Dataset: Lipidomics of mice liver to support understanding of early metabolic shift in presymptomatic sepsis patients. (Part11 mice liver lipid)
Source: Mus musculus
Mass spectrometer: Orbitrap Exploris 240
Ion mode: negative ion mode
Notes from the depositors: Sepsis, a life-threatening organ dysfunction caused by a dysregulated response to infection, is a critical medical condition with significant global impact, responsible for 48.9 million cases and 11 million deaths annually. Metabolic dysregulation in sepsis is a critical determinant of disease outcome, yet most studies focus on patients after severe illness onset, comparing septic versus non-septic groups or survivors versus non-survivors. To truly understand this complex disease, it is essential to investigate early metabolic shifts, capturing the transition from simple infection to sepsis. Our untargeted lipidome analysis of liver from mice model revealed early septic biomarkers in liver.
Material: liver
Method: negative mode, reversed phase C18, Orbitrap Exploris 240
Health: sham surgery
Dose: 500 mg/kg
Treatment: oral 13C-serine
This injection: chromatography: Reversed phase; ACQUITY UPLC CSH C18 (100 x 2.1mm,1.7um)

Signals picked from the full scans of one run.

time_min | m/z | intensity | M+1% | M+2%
21.01 | 1080.782 | 1.6e5 | - | -
21.01 | 594.842 | 1.6e5 | - | -
21.01 | 852.818 | 1.3e5 | - | -
21.01 | 779.825 | 1.3e5 | - | -
21.01 | 1006.778 | 1.2e5 | 69 | -
21.01 | 1138.748 | 1.2e5 | - | -
21.01 | 402.885 | 1.1e5 | - | -
21.01 | 1054.781 | 1.1e5 | - | -
21.01 | 974.827 | 1.1e5 | - | -
21.01 | 354.909 | 8.4e4 | - | -
21.01 | 795.798 | 8.0e4 | - | -
21.01 | 964.799 | 7.7e4 | - | -
21.01 | 1028.773 | 7.7e4 | - | -
21.01 | 766.851 | 7.3e4 | - | -
21.01 | 659.824 | 7.3e4 | - | -
21.02 | 498.915 | 3.9e5 | 19 | -
21.02 | 928.834 | 3.5e5 | - | -
21.02 | 944.809 | 3.4e5 | - | -
21.02 | 876.821 | 3.3e5 | 41 | -
21.02 | 922.816 | 3.1e5 | 36 | -
21.02 | 996.822 | 3.1e5 | - | -
21.02 | 1012.796 | 2.7e5 | 26 | -
21.02 | 343.995 | 2.4e5 | - | -
21.02 | 201.071 | 1.9e5 | - | -
21.02 | 1058.792 | 1.9e5 | - | -
21.02 | 688.833 | 1.7e5 | - | -
21.02 | 892.797 | 1.7e5 | - | -
21.02 | 824.808 | 1.6e5 | - | -
21.02 | 938.791 | 1.6e5 | 56 | 46
21.02 | 986.792 | 1.5e5 | - | -
21.02 | 1074.766 | 1.4e5 | - | -
21.02 | 1070.760 | 1.4e5 | - | -
21.02 | 915.797 | 1.2e5 | 75 | -
21.02 | 620.846 | 1.1e5 | - | -
21.02 | 830.823 | 1.1e5 | - | -
21.02 | 780.825 | 1.1e5 | - | -
21.02 | 264.934 | 1.1e5 | - | -
21.02 | 960.785 | 9.6e4 | - | -
21.02 | 568.901 | 9.6e4 | - | -
21.02 | 736.828 | 9.5e4 | - | -
21.02 | 674.860 | 8.7e4 | - | -
21.02 | 727.812 | 8.0e4 | - | -
21.02 | 614.895 | 7.9e4 | - | -
21.02 | 227.493 | 7.8e4 | - | -
21.02 | 968.809 | 7.8e4 | - | -
21.02 | 846.799 | 7.7e4 | - | -
21.02 | 1148.775 | 7.2e4 | - | -
21.02 | 1022.754 | 7.0e4 | - | -
21.03 | 786.842 | 4.0e5 | 34 | -
21.03 | 730.822 | 2.8e5 | - | -
21.03 | 866.798 | 2.5e5 | - | -
21.03 | 802.816 | 2.4e5 | 42 | -
21.03 | 400.909 | 2.1e5 | - | -
21.03 | 990.804 | 2.1e5 | 54 | -
21.03 | 734.829 | 2.0e5 | - | -
21.03 | 666.842 | 2.0e5 | - | -
21.03 | 870.802 | 2.0e5 | - | -
21.03 | 598.854 | 1.7e5 | - | -
21.03 | 756.821 | 1.7e5 | 58 | -
21.03 | 396.891 | 1.4e5 | - | -
21.03 | 628.873 | 1.4e5 | - | -
21.03 | 332.922 | 1.4e5 | - | -
21.03 | 203.074 | 1.4e5 | - | -
21.03 | 696.860 | 1.2e5 | - | -
21.03 | 900.820 | 1.2e5 | - | -
21.03 | 894.803 | 1.0e5 | - | -
21.03 | 1048.766 | 1.0e5 | - | -
21.03 | 954.768 | 9.9e4 | - | -
21.03 | 1086.738 | 9.8e4 | - | -
21.03 | 1142.752 | 9.2e4 | - | -
21.03 | 750.804 | 8.3e4 | - | -
21.03 | 946.814 | 7.5e4 | - | -
21.03 | 552.858 | 7.4e4 | - | -
21.03 | 1090.743 | 7.4e4 | - | -
21.03 | 1110.804 | 7.3e4 | - | -
21.03 | 682.815 | 7.0e4 | - | -
21.03 | 748.870 | 6.1e4 | - | -
21.04 | 310.931 | 3.9e5 | - | -
21.04 | 934.785 | 2.4e5 | - | -
21.04 | 1002.772 | 2.1e5 | - | -
21.04 | 594.855 | 1.9e5 | 22 | -
21.04 | 996.760 | 1.3e5 | - | -
21.04 | 530.867 | 1.3e5 | - | -
21.04 | 844.802 | 1.2e5 | - | -
21.04 | 980.777 | 1.2e5 | 90 | -
21.04 | 912.789 | 1.2e5 | - | -
21.04 | 610.828 | 1.2e5 | - | -
21.04 | 818.790 | 9.7e4 | - | -
21.04 | 832.835 | 9.6e4 | - | -
21.04 | 1036.794 | 9.1e4 | - | -
21.04 | 1132.730 | 8.7e4 | - | -
21.04 | 1000.763 | 8.1e4 | - | -
21.04 | 944.747 | 8.0e4 | - | -
21.04 | 710.825 | 6.0e4 | - | -
21.05 | 662.842 | 2.3e5 | - | -
21.05 | 798.810 | 2.3e5 | - | -
21.05 | 526.867 | 2.1e5 | - | -
21.05 | 776.818 | 1.6e5 | - | -
21.05 | 882.773 | 1.4e5 | - | -
21.05 | 950.762 | 1.4e5 | - | -
21.05 | 640.842 | 1.4e5 | - | -
21.05 | 764.847 | 1.3e5 | - | -
21.05 | 746.801 | 1.1e5 | - | -
21.05 | 868.792 | 8.5e4 | - | -
21.05 | 932.773 | 8.5e4 | - | -
21.05 | 544.908 | 8.0e4 | - | -
21.05 | 474.853 | 7.8e4 | - | -
21.06 | 458.880 | 2.0e5 | - | -
21.06 | 928.771 | 2.0e5 | - | -
21.06 | 390.892 | 1.8e5 | - | -
21.06 | 708.830 | 1.6e5 | - | -
21.06 | 712.838 | 1.5e5 | - | -
21.06 | 588.837 | 1.4e5 | - | -
21.06 | 656.825 | 1.4e5 | - | -
21.06 | 724.810 | 1.4e5 | - | -
21.06 | 542.840 | 1.2e5 | - | -
21.06 | 814.787 | 1.2e5 | - | -
21.06 | 1018.752 | 1.2e5 | - | -
21.06 | 1064.744 | 1.1e5 | - | -
21.06 | 1012.736 | 9.4e4 | - | -
21.06 | 876.758 | 8.1e4 | - | -
21.06 | 1148.706 | 6.3e4 | - | -
21.07 | 322.904 | 2.9e5 | - | -
21.07 | 792.796 | 1.4e5 | - | -
21.07 | 860.785 | 1.2e5 | - | -
21.07 | 560.886 | 1.2e5 | - | -
21.07 | 572.854 | 1.2e5 | - | -
21.07 | 678.815 | 1.0e5 | - | -
21.07 | 898.750 | 7.3e4 | - | -
21.07 | 924.756 | 7.1e4 | - | -
21.07 | 1058.729 | 6.6e4 | - | -
21.08 | 918.744 | 8.2e4 | - | -
21.08 | 974.765 | 6.7e4 | - | -
21.08 | 488.828 | 6.3e4 | - | -
21.08 | 740.785 | 5.8e4 | - | -
21.10 | 254.917 | 3.1e5 | - | -
21.10 | 644.850 | 1.3e5 | - | -
21.10 | 838.790 | 6.9e4 | - | -
21.11 | 202.940 | 6.4e4 | - | -
21.12 | 520.850 | 1.4e5 | - | -
21.12 | 786.780 | 7.0e4 | - | -
21.13 | 424.911 | 1.5e5 | - | -
21.13 | 260.873 | 7.8e4 | - | -
21.13 | 718.793 | 7.0e4 | - | -
21.13 | 634.828 | 6.9e4 | - | -
21.13 | 854.768 | 6.7e4 | - | -
21.13 | 436.883 | 6.5e4 | - | -
21.14 | 249.978 | 3.7e5 | - | -
21.14 | 239.949 | 2.3e5 | - | -
21.14 | 500.784 | 1.5e5 | - | -
21.14 | 352.853 | 1.3e5 | - | -
21.14 | 200.859 | 1.1e5 | - | -
21.14 | 469.781 | 1.0e5 | - | -
21.14 | 205.988 | 7.3e4 | - | -
21.14 | 241.946 | 7.0e4 | - | -
21.15 | 420.841 | 1.2e5 | - | -
21.15 | 212.911 | 8.3e4 | - | -
21.16 | 384.874 | 1.1e5 | - | -
21.16 | 452.862 | 1.1e5 | - | -
21.16 | 232.922 | 7.2e4 | - | -
21.18 | 204.940 | 7.7e4 | - | -
21.20 | 272.959 | 1.6e5 | - | -
21.20 | 650.807 | 1.1e5 | - | -
21.20 | 566.842 | 8.2e4 | - | -
21.20 | 430.867 | 7.1e4 | - | -
21.21 | 492.898 | 1.0e5 | 26 | -
21.21 | 498.853 | 6.0e4 | - | -
21.25 | 576.863 | 1.3e5 | - | -
21.25 | 316.887 | 1.2e5 | - | -
21.25 | 774.809 | 6.1e4 | - | -
21.27 | 712.777 | 8.3e4 | - | -
21.28 | 582.820 | 9.9e4 | - | -
21.30 | 622.857 | 8.6e4 | - | -
21.30 | 690.843 | 6.8e4 | - | -
21.37 | 313.968 | 5.8e4 | - | -
21.38 | 229.920 | 1.9e5 | - | -
21.38 | 231.918 | 1.2e5 | - | -
21.39 | 225.897 | 3.3e5 | - | -
21.39 | 217.866 | 2.9e5 | - | -
21.39 | 227.894 | 1.2e5 | - | -
21.39 | 225.798 | 7.9e4 | - | -
21.39 | 352.854 | 7.5e4 | - | -
21.39 | 205.988 | 6.4e4 | - | -
